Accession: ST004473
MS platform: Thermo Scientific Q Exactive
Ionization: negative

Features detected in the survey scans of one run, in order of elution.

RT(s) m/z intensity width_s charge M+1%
181 195.906 4.6e4 23 - -
181 130.034 4.2e4 48 - -
181 287.912 4.2e4 16 - -
181 263.097 3.9e4 24 - -
181 251.981 3.7e4 10 - -
182 232.925 2.6e5 17 - -
183 286.912 2.8e5 13 - -
183 252.884 2.7e5 15 - -
183 189.861 8.1e4 14 - -
183 123.902 7.2e4 21 - -
183 122.025 5.4e4 3 - -
183 142.020 1.1e5 19 - -
183 113.024 8.2e4 31 - -
183 99.047 3.9e4 31 - -
184 166.984 1.5e5 19 - -
184 118.970 8.4e4 21 - -
184 114.056 4.2e4 56 - -
184 74.024 7.0e4 43 - -
184 136.893 5.4e4 7 - -
184 125.036 4.9e4 64 - -
184 221.067 4.2e4 51 - -
185 235.954 3.7e5 19 - -
185 158.126 1.1e5 7 - -
185 132.921 5.3e4 20 - -
185 217.003 4.6e4 13 - -
186 179.038 3.8e5 45 - -
186 120.020 5.2e4 42 - -
186 128.045 4.2e4 38 - -
186 134.918 3.7e4 26 - -
186 156.991 1.2e5 24 - -
187 116.973 2.5e5 22 - -
187 131.091 1.7e5 49 - -
187 94.951 7.2e4 5 - -
187 256.851 3.8e4 8 - -
187 88.978 3.7e4 19 - -
187 71.014 1.2e5 5 - -
187 198.892 8.0e4 14 - -
187 100.986 5.8e4 26 - -
187 236.953 5.0e4 22 - -
188 140.919 2.0e5 15 - -
